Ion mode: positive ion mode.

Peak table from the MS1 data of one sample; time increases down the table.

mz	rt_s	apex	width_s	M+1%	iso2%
109.975	775	4.1e0	4	-	-
145.963	776	2.9e1	5	-	-
241.894	776	2.6e1	7	-	-
363.314	776	1.0e1	4	-	-
138.987	776	1.2e1	3	-	-
178.990	776	1.1e1	5	-	-
185.981	776	6.0e0	4	-	-
149.953	776	4.1e0	3	-	-
245.893	777	1.2e1	6	-	-
186.986	777	2.7e1	11	-	-
101.075	777	1.8e1	13	-	-
429.335	777	1.3e1	6	-	-
117.970	777	1.1e1	4	-	-
111.526	778	4.1e1	5	-	-
159.974	778	8.1e0	3	-	-
114.025	778	5.1e0	4	-	-
100.016	778	1.8e1	9	-	-
158.965	778	1.7e1	5	-	-
334.320	778	5.1e0	5	-	-
125.975	779	1.4e1	6	-	-
169.983	779	7.1e0	7	-	-
115.972	779	2.5e1	4	-	-
109.972	779	8.1e0	3	-	-
616.605	780	4.1e0	4	-	-
143.964	780	4.4e1	9	-	-
141.002	780	2.4e1	4	-	-
101.511	780	1.3e1	3	-	-
117.962	780	1.1e1	4	-	-
101.096	780	4.2e0	4	-	-
122.968	780	4.1e0	4	-	-
182.978	781	3.6e1	6	-	-
126.961	781	3.2e0	6	-	-
158.976	782	1.8e1	6	-	-
142.998	782	1.8e1	4	-	-
245.891	782	1.3e1	6	-	-
119.971	782	5.1e0	4	-	-
137.969	783	1.2e1	6	-	-
224.992	783	5.1e0	7	-	-
126.977	783	6.6e0	3	-	-
110.981	783	6.4e0	2	-	-
639.170	783	5.1e0	4	-	-
273.187	783	4.1e0	4	-	-
124.962	784	6.4e0	3	-	-
100.971	784	6.1e0	6	-	-
590.436	784	5.4e0	4	-	-
279.234	785	5.1e0	4	-	-
114.023	785	8.7e0	3	-	-
151.988	785	4.1e0	2	-	-
146.984	786	9.1e0	3	-	-
424.403	786	4.1e0	6	-	-
243.898	786	2.8e1	4	-	-
115.969	786	2.2e1	4	-	-
245.885	786	2.1e1	4	-	-
102.132	786	7.2e0	8	-	-
101.967	786	7.1e0	5	-	-
239.886	787	4.1e0	4	-	-
474.824	787	3.0e0	5	-	-
101.015	787	1.3e1	5	-	-
130.976	788	8.1e0	4	-	-
159.972	788	7.1e0	6	-	-
127.971	788	4.1e0	6	-	-
113.966	789	1.7e1	5	-	-
114.019	789	1.0e1	5	-	-
570.471	789	9.6e0	8	-	-
354.927	789	6.1e0	3	-	-
101.075	789	1.7e1	5	-	-
156.998	789	1.4e1	2	-	-
110.521	790	4.1e0	6	-	-
145.959	791	2.7e1	3	-	-
154.971	791	1.5e1	7	-	-
245.892	791	1.5e1	4	-	-
113.521	791	5.2e0	10	-	-
109.524	791	3.0e0	5	-	-
111.772	791	3.0e0	4	-	-
101.511	792	7.7e0	3	-	-
314.917	792	4.2e0	5	-	-
102.513	792	6.5e0	5	-	-
243.894	793	3.0e1	9	-	-
223.998	793	2.3e1	4	-	-
100.015	793	2.0e1	16	-	-
111.794	793	4.1e0	4	-	-
155.969	793	8.2e0	3	-	-
140.962	794	1.2e1	7	-	-
102.014	794	4.1e0	5	-	-
108.968	794	4.1e0	3	-	-
313.912	794	9.9e0	4	-	-
112.966	794	7.1e0	2	-	-
536.187	794	6.1e0	3	-	-
142.995	795	1.5e1	6	-	-
285.908	795	5.1e0	4	-	-
110.974	795	5.1e0	5	-	-
463.322	795	3.0e0	4	-	-
526.439	795	7.1e0	3	-	-
144.996	796	1.0e1	4	-	-
101.512	797	1.2e1	6	-	-
146.991	797	5.1e0	4	-	-
337.288	798	2.1e1	6	-	-
101.015	798	1.1e1	8	-	-
270.610	798	6.1e0	6	-	-
113.969	798	2.7e1	23	-	-
100.964	798	7.1e0	6	-	-
186.987	799	2.8e1	6	-	-
483.295	799	1.8e1	8	-	-
125.968	799	1.1e1	8	-	-
300.983	799	7.9e0	4	-	-
108.970	799	6.1e0	4	-	-
137.967	799	1.0e1	4	-	-
242.894	799	4.1e0	7	-	-
142.999	800	1.5e1	3	-	-
304.984	800	9.1e0	3	-	-
447.260	800	4.1e1	13	-	-
158.965	800	1.8e1	4	-	-
102.100	800	9.1e0	8	-	-
164.006	800	4.1e0	7	-	-
215.888	800	3.0e0	4	-	-
110.022	801	3.3e1	56	-	-
114.020	801	1.2e1	9	-	-
102.132	801	9.3e0	8	-	-
111.526	802	3.8e1	5	-	-
284.923	802	1.9e1	9	-	-
270.108	802	1.7e1	3	-	-
128.962	802	1.2e1	8	-	-
247.903	802	6.1e0	5	-	-
140.474	803	5.1e0	5	-	-
241.896	803	2.3e1	6	-	-
144.984	803	1.0e1	3	-	-
443.356	803	8.1e0	4	-	-
141.992	804	3.9e1	6	-	-
179.002	804	9.1e0	5	-	-
125.977	804	1.2e1	6	-	-
137.972	805	1.4e1	4	-	-
243.897	805	3.3e1	9	-	-
113.021	806	3.2e1	16	-	-
223.998	806	2.4e1	11	-	-
505.266	806	1.8e1	6	-	-
641.143	806	7.1e0	3	-	-
110.967	806	5.1e0	5	-	-
113.019	806	3.1e1	14	-	-
101.074	806	1.8e1	8	-	-
312.271	807	2.8e1	11	-	-
244.895	807	1.1e1	5	-	-
100.958	807	6.8e0	8	-	-
110.524	807	1.1e1	7	-	-
128.957	807	9.1e0	4	-	-
102.511	807	6.1e0	4	-	-
273.183	807	4.1e0	4	-	-
142.993	808	1.5e1	4	-	-
156.991	808	1.0e1	7	-	-
185.991	808	9.1e0	8	-	-
482.427	808	6.5e0	4	-	-
304.981	808	6.1e0	5	-	-
166.998	809	6.1e0	3	-	-
465.269	809	2.9e1	6	-	-
101.012	810	1.3e1	6	-	-
269.105	810	4.1e0	5	-	-
467.277	810	3.0e0	5	-	-
245.886	811	2.0e1	12	-	-
144.987	811	1.5e1	2	-	-
102.100	811	1.1e1	10	-	-
760.568	811	4.1e0	5	-	-
223.997	812	3.0e1	3	-	-
141.992	813	3.3e1	5	-	-
158.971	813	2.0e1	9	-	-
306.892	813	4.1e0	3	-	-
142.993	813	1.8e1	3	-	-
256.923	813	1.4e1	5	-	-
112.967	813	9.1e0	4	-	-
243.891	814	3.8e1	8	-	-
141.000	814	3.1e1	5	-	-
113.019	815	4.1e1	8	-	-
302.991	815	1.3e1	5	-	-
125.974	815	1.1e1	5	-	-
117.968	815	1.6e1	11	-	-
165.993	816	2.2e1	7	-	-
101.075	816	2.1e1	16	-	-
312.280	816	1.8e1	8	-	-
241.898	817	2.3e1	5	22	-
144.995	817	1.4e1	4	-	-
196.003	817	9.1e0	5	-	-
179.002	817	7.1e0	4	-	-
147.965	817	6.1e0	3	-	-
110.527	817	4.1e0	6	-	-
145.959	817	1.9e1	5	-	-
290.616	817	9.0e0	10	-	-
271.101	817	6.1e0	4	-	-
101.017	818	8.1e0	12	-	-
183.975	818	9.1e0	6	-	-
114.023	818	8.1e0	5	-	-
109.021	819	4.1e0	4	-	-
465.274	819	3.6e1	4	-	-
112.524	819	3.2e1	6	-	-
702.539	819	1.0e1	3	-	-
141.996	820	3.1e1	4	-	-
140.998	820	3.6e1	6	-	-
271.097	820	7.0e0	3	-	-
102.508	820	5.1e0	5	-	-
113.972	821	2.4e1	5	-	-
113.521	821	8.1e0	6	-	-
137.972	822	1.7e1	5	-	-
270.096	822	1.0e1	3	-	-
